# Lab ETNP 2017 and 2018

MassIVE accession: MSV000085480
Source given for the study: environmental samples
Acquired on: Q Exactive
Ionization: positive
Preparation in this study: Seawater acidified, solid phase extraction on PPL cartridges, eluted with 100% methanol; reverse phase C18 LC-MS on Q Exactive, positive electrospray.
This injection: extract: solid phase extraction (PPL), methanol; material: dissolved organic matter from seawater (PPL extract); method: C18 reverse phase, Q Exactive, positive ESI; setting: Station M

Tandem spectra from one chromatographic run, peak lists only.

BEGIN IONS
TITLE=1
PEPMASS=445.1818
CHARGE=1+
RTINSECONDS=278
105.0698 751
107.0854 741
109.0648 717
119.0856 662
121.0649 673
133.1011 658
135.0807 678
143.0861 713
145.1012 647
147.0809 653
157.1014 708
173.0965 724
257.1171 753
279.1388 641
307.1310 718
381.2063 772
413.1623 894
427.1672 999
END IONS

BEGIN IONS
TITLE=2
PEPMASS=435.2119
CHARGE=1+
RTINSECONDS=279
227.1074 628
237.1280 597
241.1221 596
255.1396 625
265.1204 665
269.1535 714
283.1309 659
297.1461 705
311.1251 608
311.1617 748
325.1411 624
339.1566 747
357.1671 999
371.1820 766
385.1667 591
399.1818 648
403.1314 756
417.1970 985
END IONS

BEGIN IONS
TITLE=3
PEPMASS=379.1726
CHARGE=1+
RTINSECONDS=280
199.1118 404
213.1275 390
227.1431 337
241.1224 430
255.1381 531
259.1328 382
273.1488 479
283.1331 504
287.1280 370
301.1435 753
315.1591 565
319.1544 398
329.1386 329
333.1699 435
343.1537 374
347.1485 372
361.1645 686
379.1751 999
END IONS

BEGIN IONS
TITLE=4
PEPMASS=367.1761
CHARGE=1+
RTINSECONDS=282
159.1168 472
173.0960 450
187.1116 536
215.1073 647
229.1226 717
243.1379 746
247.1332 546
261.1486 489
271.1329 723
275.1278 496
289.1432 999
303.1588 582
307.1546 510
317.1382 539
331.1538 596
335.1487 467
349.1645 726
367.1801 514
END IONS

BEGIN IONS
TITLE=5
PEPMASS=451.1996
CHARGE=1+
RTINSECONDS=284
107.0856 221
173.0961 184
211.1124 186
225.1283 208
239.1077 185
253.1226 223
267.1378 206
295.1330 234
299.1282 224
313.1432 229
327.1591 199
341.1752 184
355.1545 240
359.1501 220
373.1646 278
391.1759 183
419.1770 181
451.1987 999
END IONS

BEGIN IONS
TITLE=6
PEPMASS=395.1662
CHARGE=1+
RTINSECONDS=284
173.0961 491
187.1118 535
211.1119 494
215.1070 665
229.1225 572
243.1017 500
243.1377 480
257.1172 682
271.1329 610
275.1279 506
285.1123 518
289.1437 492
299.1276 685
299.1644 549
303.1228 576
317.1383 999
335.1486 485
363.1437 534
END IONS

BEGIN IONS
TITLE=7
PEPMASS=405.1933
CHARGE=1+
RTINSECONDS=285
107.0855 173
173.0964 176
211.1122 182
253.1223 231
267.1381 210
281.1534 229
285.1487 173
299.1279 184
299.1636 251
309.1484 175
313.1434 172
327.1589 330
341.1748 254
345.1704 249
359.1864 239
369.1691 186
387.1813 323
405.1912 999
END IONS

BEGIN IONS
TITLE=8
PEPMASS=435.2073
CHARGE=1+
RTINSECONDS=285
119.0854 298
173.0964 311
255.1015 333
255.1375 291
283.1327 369
297.1490 417
311.1642 361
329.1748 310
339.1593 416
343.1544 293
357.1325 308
357.1706 498
371.1873 368
375.1390 291
385.1676 340
403.1831 357
417.1940 414
435.2087 999
END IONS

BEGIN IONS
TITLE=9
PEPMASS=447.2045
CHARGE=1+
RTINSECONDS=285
109.0648 96
147.0803 89
157.1012 86
159.0802 83
171.1165 96
295.1330 86
309.1481 87
323.1645 85
341.1756 85
351.1585 96
355.1540 88
369.1693 118
383.1856 86
387.1805 97
397.1651 81
415.1386 87
429.1881 86
447.2032 999
END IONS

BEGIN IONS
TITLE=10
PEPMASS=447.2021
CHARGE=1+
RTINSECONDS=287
91.0544 102
105.0698 104
109.0648 115
121.0652 104
135.0806 104
145.1014 113
215.1067 105
281.1539 112
309.1487 145
323.1646 120
351.1589 112
369.1694 172
383.1859 104
387.1816 101
401.1973 103
415.1841 137
429.1886 185
447.2051 999
END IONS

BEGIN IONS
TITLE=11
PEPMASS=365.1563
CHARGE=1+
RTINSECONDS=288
171.1168 271
199.1121 304
203.1068 284
227.1072 322
241.1231 289
245.1167 319
259.1331 428
269.1179 273
287.1281 442
287.1646 340
301.1436 308
301.1801 289
305.1383 392
329.1746 283
333.1335 288
347.1489 348
347.1861 433
365.1580 999
END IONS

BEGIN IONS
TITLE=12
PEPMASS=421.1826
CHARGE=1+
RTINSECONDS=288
119.0857 137
223.1128 145
241.1228 154
255.1383 149
269.1174 171
269.1512 138
283.1329 206
297.1490 197
315.1595 184
325.1432 216
329.1384 137
343.1545 220
357.1690 184
371.1474 151
375.1792 154
389.1595 193
403.1716 231
421.1850 999
END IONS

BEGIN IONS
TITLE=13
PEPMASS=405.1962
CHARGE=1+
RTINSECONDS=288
157.1013 204
225.1283 187
239.1076 224
253.1224 196
267.1381 253
281.1533 242
285.1484 218
295.1335 192
299.1646 202
309.1485 241
327.1226 210
327.1593 296
341.1755 236
345.1705 194
359.1870 226
373.1691 186
387.1814 374
405.1911 999
END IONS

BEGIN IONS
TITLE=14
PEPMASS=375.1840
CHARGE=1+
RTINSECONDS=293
157.1009 88
199.1114 87
227.1066 94
241.1224 125
251.1434 98
255.1380 134
269.1192 88
269.1531 148
283.1331 130
297.1487 177
311.1636 145
315.1597 188
325.1434 86
329.1754 189
339.1610 85
343.1559 121
357.1700 230
375.1797 999
END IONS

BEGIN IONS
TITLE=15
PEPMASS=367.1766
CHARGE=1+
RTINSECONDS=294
159.1168 426
173.0960 510
187.1115 537
201.1273 385
215.1069 456
229.1229 637
243.1382 623
247.1330 523
257.1172 502
271.1332 618
275.1281 398
289.1436 999
303.1594 448
317.1384 496
321.1696 419
335.1490 449
349.1646 460
367.1787 808
END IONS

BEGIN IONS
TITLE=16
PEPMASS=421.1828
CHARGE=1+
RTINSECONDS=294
241.1227 180
255.1383 136
269.1534 151
283.1329 167
297.1487 191
301.1438 129
311.1278 136
315.1587 162
325.1435 143
329.1415 135
329.1699 127
343.1546 233
357.1693 137
361.1648 130
371.1465 160
389.1591 146
403.1702 229
421.1848 999
END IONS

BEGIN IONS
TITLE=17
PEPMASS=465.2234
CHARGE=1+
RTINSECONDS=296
107.0856 730
133.1014 866
157.1013 736
159.1171 825
173.0965 778
211.1120 992
225.1280 854
241.1221 740
253.1226 805
267.1383 781
295.1321 747
299.1279 829
309.1489 829
327.1590 957
341.1748 735
369.1694 999
387.1806 866
415.1766 740
END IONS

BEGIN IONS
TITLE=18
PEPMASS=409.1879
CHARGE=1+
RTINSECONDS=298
173.0962 318
225.1284 355
229.1225 359
243.1384 396
253.1228 304
257.1174 339
257.1534 304
271.1332 553
285.1488 415
299.1284 372
313.1435 496
317.1386 423
331.1543 559
349.1651 307
359.1489 373
377.1602 334
391.1759 381
409.1930 999
END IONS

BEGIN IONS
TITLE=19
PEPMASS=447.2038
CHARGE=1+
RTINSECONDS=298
91.0543 553
107.0855 647
119.0858 803
121.1016 586
135.0805 658
145.1013 607
157.1012 556
183.1174 617
195.1172 590
199.1119 551
223.1126 629
281.1541 846
309.1489 632
369.1685 800
383.1858 638
397.1645 764
415.1762 709
429.1863 999
END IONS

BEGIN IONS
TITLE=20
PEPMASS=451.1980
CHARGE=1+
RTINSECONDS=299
107.0856 640
109.0649 817
119.0858 681
199.1121 687
225.1279 779
239.1431 640
253.1225 803
255.1384 645
271.1332 656
285.1486 680
299.1280 710
313.1433 820
327.1583 898
341.1388 940
355.1527 840
355.1926 704
373.1642 999
433.1799 945
END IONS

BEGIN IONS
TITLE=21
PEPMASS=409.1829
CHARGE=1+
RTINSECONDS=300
211.1121 537
225.1275 641
229.1219 590
243.1378 563
257.1165 590
257.1540 582
271.1328 999
285.1490 717
299.1282 926
303.1590 572
313.1438 878
317.1385 834
331.1541 843
345.1703 566
349.1655 564
359.1486 538
377.1606 623
391.1724 909
END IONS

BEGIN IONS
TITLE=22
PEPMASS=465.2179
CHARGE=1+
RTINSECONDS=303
107.0853 287
109.0648 230
119.0855 266
121.1012 289
145.1012 237
159.0807 230
173.0965 278
225.1275 246
267.1394 280
281.1175 265
295.1329 282
309.1479 262
313.1435 303
323.1645 288
327.1593 239
433.1478 244
447.2001 267
465.2173 999
END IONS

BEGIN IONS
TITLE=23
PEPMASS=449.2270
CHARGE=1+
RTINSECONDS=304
109.0646 559
119.0855 713
135.0800 622
173.0955 544
187.1113 563
229.1219 575
241.1233 641
255.1372 537
265.1217 618
265.1574 572
283.1368 689
283.1682 571
293.1531 606
311.1262 541
311.1634 634
371.1864 916
417.1472 818
431.2084 999
END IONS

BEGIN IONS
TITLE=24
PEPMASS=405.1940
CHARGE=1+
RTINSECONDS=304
157.1014 141
225.1271 136
239.1432 159
253.1228 156
267.1380 196
281.1534 179
285.1481 168
299.1648 198
309.1479 138
313.1431 148
327.1598 207
341.1749 136
345.1700 149
355.1539 134
359.1853 188
373.1674 188
387.1806 243
405.1905 999
END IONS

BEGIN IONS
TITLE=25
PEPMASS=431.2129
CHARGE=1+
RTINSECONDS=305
91.0542 347
107.0856 278
119.0854 388
133.1011 290
145.1009 298
159.0804 271
171.1173 288
183.1170 271
197.1328 269
201.0914 273
209.1322 271
229.1228 270
269.1173 288
325.1765 380
353.1746 267
367.1913 335
413.1949 514
431.2133 999
END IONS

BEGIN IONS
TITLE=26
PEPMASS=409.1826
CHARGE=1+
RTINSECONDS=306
197.1328 529
211.1125 557
215.1067 538
225.1275 568
229.1223 917
243.1388 641
253.1231 580
257.1179 650
271.1326 806
285.1487 784
299.1279 959
303.1595 536
313.1432 940
317.1388 616
331.1540 999
359.1486 766
377.1578 751
391.1717 631
END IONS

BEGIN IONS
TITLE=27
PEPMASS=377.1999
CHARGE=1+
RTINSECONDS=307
211.1117 458
229.1228 374
239.1069 365
243.1380 370
257.1529 466
271.1330 523
271.1696 517
285.1486 507
299.1279 500
299.1644 679
313.1801 387
317.1384 535
317.1756 454
331.1910 562
341.1749 439
345.1702 473
359.1858 761
377.1966 999
END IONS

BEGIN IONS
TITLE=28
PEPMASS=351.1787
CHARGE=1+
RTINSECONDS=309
171.1170 640
185.1324 605
213.1275 614
217.1220 564
227.1429 537
231.1380 741
245.1172 593
245.1537 850
255.1383 591
259.1325 686
273.1482 999
287.1642 678
291.1589 520
301.1439 609
305.1751 600
315.1584 527
319.1540 804
333.1691 990
END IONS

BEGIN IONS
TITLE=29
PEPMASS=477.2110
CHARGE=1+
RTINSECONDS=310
91.0542 122
95.0856 92
107.0856 105
119.0858 93
121.1012 112
133.1012 92
147.0805 115
165.0913 86
173.0961 120
215.1069 101
223.1122 94
339.1588 94
367.1899 91
381.1694 85
419.9963 203
445.1892 87
459.0785 103
477.2138 999
END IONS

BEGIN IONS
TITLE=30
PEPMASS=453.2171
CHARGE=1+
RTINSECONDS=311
107.0856 707
109.0648 648
119.0855 724
159.0808 647
163.0755 669
203.1063 999
213.1275 752
227.1068 743
255.1378 726
269.1536 935
283.1338 703
297.1485 696
301.1438 835
315.1584 753
343.1535 736
357.1684 673
375.1810 695
453.2210 935
END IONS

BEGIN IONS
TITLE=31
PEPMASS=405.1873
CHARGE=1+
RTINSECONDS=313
119.0856 129
157.1013 148
197.1326 132
211.1120 142
225.1268 169
253.1223 123
257.1537 136
267.1380 225
281.1531 172
285.1486 123
309.1484 152
313.1436 131
327.1587 253
345.1696 180
355.1541 144
373.1644 172
387.1772 214
405.1899 999
END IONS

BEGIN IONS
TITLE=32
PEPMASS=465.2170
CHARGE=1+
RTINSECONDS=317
95.0855 169
107.0855 195
109.0649 171
119.0856 257
135.0805 190
145.1014 214
147.0801 166
173.0964 194
267.1379 166
295.1329 176
309.1479 201
327.1587 179
355.1532 166
373.1638 189
415.1755 172
433.1881 212
447.1992 249
465.2145 999
END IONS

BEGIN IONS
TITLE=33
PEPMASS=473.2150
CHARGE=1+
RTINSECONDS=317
91.0542 999
93.0700 516
95.0855 499
107.0854 504
109.0648 773
109.1010 523
119.0852 555
121.0647 580
121.1012 573
133.1010 672
135.0805 553
145.1015 597
149.0966 522
173.0966 520
173.1328 495
185.0962 631
189.0910 512
199.1115 500
END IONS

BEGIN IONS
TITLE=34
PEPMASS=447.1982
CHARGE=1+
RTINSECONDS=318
91.0542 401
107.0853 466
109.0648 370
119.0854 382
133.0646 999
133.1012 340
135.0803 384
157.1013 362
161.0960 349
171.1163 381
189.0910 341
225.1277 351
253.1223 360
309.1485 499
323.1647 336
369.1672 505
415.1761 544
429.2366 404
END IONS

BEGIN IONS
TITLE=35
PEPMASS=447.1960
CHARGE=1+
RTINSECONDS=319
81.0701 391
91.0542 383
107.0854 471
109.0649 389
119.0852 462
133.0647 999
135.0804 389
145.1014 416
157.1011 543
197.1327 374
267.1377 508
309.1490 444
327.1596 411
341.1750 458
369.1695 816
415.1740 508
429.1805 442
429.2300 417
END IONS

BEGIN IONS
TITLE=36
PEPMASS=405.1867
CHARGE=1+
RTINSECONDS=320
157.1011 116
211.1118 112
225.1278 113
239.1428 126
253.1225 125
267.1383 134
281.1535 114
285.1486 161
295.1331 118
299.1644 159
309.1483 121
313.1437 121
327.1589 195
341.1751 112
359.1855 116
373.1632 178
387.1756 224
405.1897 999
END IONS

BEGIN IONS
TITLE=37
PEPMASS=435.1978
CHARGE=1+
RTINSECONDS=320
95.0855 735
105.0697 652
107.0854 719
109.0646 703
121.1014 643
123.0806 670
157.1012 725
171.1165 688
241.1214 659
255.1377 686
269.1537 712
283.1332 715
297.1485 999
325.1431 953
343.1536 649
357.1698 792
385.1611 761
403.1755 889
END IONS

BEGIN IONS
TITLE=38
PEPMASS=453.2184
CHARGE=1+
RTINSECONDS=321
91.0542 381
107.0852 543
109.0650 457
119.0855 388
123.0804 511
157.1012 410
171.1167 384
227.1076 565
241.1227 417
255.1385 458
283.1331 407
297.1483 477
315.1594 442
343.1547 380
357.1699 382
403.1763 370
418.1959 411
453.2190 999
END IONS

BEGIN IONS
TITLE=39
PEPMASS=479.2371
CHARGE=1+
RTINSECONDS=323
81.0701 626
91.0544 583
93.0699 622
95.0856 556
107.0854 999
109.1011 533
119.0856 721
131.0858 572
133.1013 528
157.1014 573
159.1169 629
161.0965 554
175.1119 545
187.1117 600
211.1116 526
267.1382 671
341.1761 589
429.1912 642
END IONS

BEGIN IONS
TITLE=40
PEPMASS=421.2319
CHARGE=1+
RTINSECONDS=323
107.0854 705
119.0853 667
133.1013 749
171.1169 871
241.1225 782
255.1379 804
269.1180 846
269.1523 755
283.1671 728
301.1420 693
311.1628 681
325.1779 734
329.1360 720
329.1734 699
343.1549 935
343.1856 878
371.1887 919
389.1562 999
END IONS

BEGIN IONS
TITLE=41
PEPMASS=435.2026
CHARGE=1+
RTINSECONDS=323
81.0698 111
121.1011 113
157.1012 143
171.1163 112
241.1224 114
255.1382 141
265.1221 130
269.1181 114
297.1487 171
311.1640 119
325.1435 113
343.1532 141
357.1703 142
375.1777 128
385.1604 116
403.1725 165
417.1812 113
435.2061 999
END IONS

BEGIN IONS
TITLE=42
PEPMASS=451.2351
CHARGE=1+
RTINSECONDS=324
91.0542 871
105.0699 772
107.0853 880
109.1012 792
119.0855 806
121.1014 929
135.0804 820
157.1017 858
173.0964 822
199.1119 955
229.1230 774
243.1384 855
253.1235 913
271.1325 842
313.1433 783
341.1377 774
341.1765 811
419.1643 999
END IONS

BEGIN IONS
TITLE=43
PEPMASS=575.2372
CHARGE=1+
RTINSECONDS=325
91.0541 198
93.0698 98
95.0491 105
95.0856 105
105.0700 108
107.0852 93
109.0646 105
119.0858 96
121.0648 93
125.0596 96
133.0648 94
133.1014 95
135.0808 98
157.1010 110
159.1172 94
191.1068 99
219.1016 104
575.2369 999
END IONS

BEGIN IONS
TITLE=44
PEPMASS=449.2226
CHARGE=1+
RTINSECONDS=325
91.0539 213
93.0696 193
107.0852 209
109.0648 178
119.0858 207
133.1015 195
147.0806 218
157.1012 184
283.1347 210
283.1658 207
297.1490 199
311.1636 197
339.1603 197
353.1743 181
371.1823 276
417.1938 281
431.2007 227
449.2210 999
END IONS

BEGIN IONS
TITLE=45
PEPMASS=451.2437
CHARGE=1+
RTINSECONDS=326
95.0856 504
107.0855 537
109.0647 580
119.0855 546
121.1011 546
133.1011 554
135.0806 568
145.1011 517
157.1012 512
171.1163 550
175.0756 506
183.1171 529
199.1117 533
243.1380 544
253.1221 575
341.1754 635
401.1962 525
419.1672 999
END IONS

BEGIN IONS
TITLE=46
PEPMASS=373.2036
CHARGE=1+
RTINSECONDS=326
107.0855 210
157.1010 292
171.1167 196
211.1118 203
239.1441 217
253.1230 311
253.1591 214
267.1377 263
281.1529 202
295.1364 310
295.1688 293
313.1436 287
313.1801 408
327.1953 363
341.1379 314
355.1528 246
355.1911 313
373.2018 999
END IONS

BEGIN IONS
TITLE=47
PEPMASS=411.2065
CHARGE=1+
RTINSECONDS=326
107.0856 637
109.0646 671
133.1006 704
145.1010 749
161.0963 683
185.1327 655
199.1125 794
203.1067 645
217.1231 729
227.1073 681
241.1230 674
255.1380 765
259.1322 751
301.1432 999
319.1552 689
333.1717 861
334.1711 779
361.1638 814
END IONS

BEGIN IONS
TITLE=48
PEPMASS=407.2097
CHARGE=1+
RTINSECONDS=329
107.0854 314
133.1010 312
135.0800 265
197.1323 263
199.1123 275
241.1227 317
255.1390 415
269.1537 448
283.1328 301
297.1484 330
311.1635 267
315.1591 334
329.1751 469
347.1861 311
357.1695 371
375.1813 328
389.1933 357
407.2068 999
END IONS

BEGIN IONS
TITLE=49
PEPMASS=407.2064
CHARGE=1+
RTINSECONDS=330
95.0855 581
133.1013 557
173.0964 546
183.1169 605
209.1328 655
213.1276 610
227.1072 558
229.1226 633
255.1379 771
269.1530 814
287.1643 610
297.1488 776
315.1587 655
329.1744 956
333.1694 579
357.1689 897
375.1826 999
389.1926 725
END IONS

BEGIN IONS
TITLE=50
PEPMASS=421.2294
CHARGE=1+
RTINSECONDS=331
107.0856 660
119.0852 741
121.1011 696
133.1013 681
145.1010 674
159.1169 832
185.0957 633
195.1161 624
269.1510 619
283.1306 760
283.1672 704
311.1618 690
325.1770 695
329.1354 622
343.1501 604
343.1885 999
389.1531 701
389.2030 621
END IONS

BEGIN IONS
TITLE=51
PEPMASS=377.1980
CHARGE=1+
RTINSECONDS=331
133.1008 364
171.1167 320
211.1118 314
211.1483 323
239.1430 423
253.1586 321
257.1539 459
267.1381 316
271.1689 487
281.1538 330
285.1484 434
299.1640 805
313.1797 330
317.1748 455
327.1590 514
345.1697 649
359.1850 605
377.1947 999
END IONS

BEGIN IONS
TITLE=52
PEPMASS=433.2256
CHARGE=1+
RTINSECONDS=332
91.0540 175
119.0852 129
133.1011 154
159.1168 117
187.1119 270
211.1117 121
281.1542 132
295.1687 165
313.1810 119
323.1638 124
337.1800 135
355.1903 150
373.1632 119
383.1845 145
401.1569 121
401.2009 137
415.2091 152
433.2240 999
END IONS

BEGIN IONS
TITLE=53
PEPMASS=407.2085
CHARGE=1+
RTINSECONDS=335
107.0856 558
109.0650 590
121.1010 635
157.1009 667
159.1172 534
171.1165 587
227.1070 534
227.1433 590
255.1379 684
269.1536 908
297.1488 858
311.1640 674
315.1596 660
329.1746 999
347.1859 717
357.1695 817
375.1820 745
389.1958 536
END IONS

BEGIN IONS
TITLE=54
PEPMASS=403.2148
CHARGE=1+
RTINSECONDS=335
91.0541 149
95.0854 154
119.0851 160
157.1013 167
183.1163 146
269.1539 179
283.1330 149
283.1693 222
293.1543 151
297.1848 180
311.1636 220
325.1790 208
343.1903 180
353.1726 176
367.1908 163
371.1876 243
385.1979 274
403.2108 999
END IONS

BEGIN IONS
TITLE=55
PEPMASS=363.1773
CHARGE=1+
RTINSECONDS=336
157.1007 406
171.1163 364
197.1329 364
225.1279 547
229.1222 395
243.1382 632
257.1541 405
271.1332 560
278.2187 515
285.1483 643
285.1851 483
296.2298 489
303.1593 486
313.1435 360
313.1798 356
331.1539 571
345.2069 417
363.1779 999
END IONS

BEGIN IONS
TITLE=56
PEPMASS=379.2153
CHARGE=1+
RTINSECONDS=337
107.0857 444
119.0855 519
145.1009 462
157.1011 546
159.1167 624
171.1168 502
199.1115 513
227.1073 447
255.1379 466
269.1536 485
273.1481 463
283.1682 535
287.1642 660
301.1796 999
323.1099 650
329.1739 453
347.1855 559
361.2015 650
END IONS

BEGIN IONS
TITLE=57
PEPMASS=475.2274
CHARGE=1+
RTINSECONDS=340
81.0700 110
91.0542 119
95.0856 98
107.0856 123
109.0648 100
109.1013 91
119.0857 130
121.1013 91
123.1168 80
133.1012 119
135.0807 90
149.0962 101
159.1168 127
161.0968 81
187.1115 85
251.0466 83
363.1724 92
475.2321 999
END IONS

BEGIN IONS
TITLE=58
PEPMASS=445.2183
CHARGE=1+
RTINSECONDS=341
81.0700 681
91.0543 991
93.0700 696
95.0856 694
107.0855 848
119.0856 999
121.1015 666
123.0806 739
133.1013 826
145.1015 720
147.1168 773
157.1013 848
159.1168 702
171.1171 685
173.0964 634
187.1119 807
201.1278 626
427.2071 599
END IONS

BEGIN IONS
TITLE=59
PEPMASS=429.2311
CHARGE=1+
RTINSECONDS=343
91.0544 254
93.0698 131
95.0854 170
107.0854 146
109.1014 143
119.0855 160
121.1011 129
133.1010 240
135.0807 129
145.1011 140
147.1168 128
157.1013 189
159.1173 133
173.1326 129
369.2066 166
397.2022 188
411.2147 227
429.2299 999
END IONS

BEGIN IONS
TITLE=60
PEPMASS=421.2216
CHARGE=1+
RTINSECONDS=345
81.0700 144
95.0853 210
107.0859 199
119.0857 156
121.1012 170
133.1015 141
157.1013 145
159.1171 143
183.1170 134
213.1279 141
227.1428 161
283.1692 158
297.1492 172
311.1645 162
329.1747 193
343.1897 140
389.1967 135
421.2275 999
END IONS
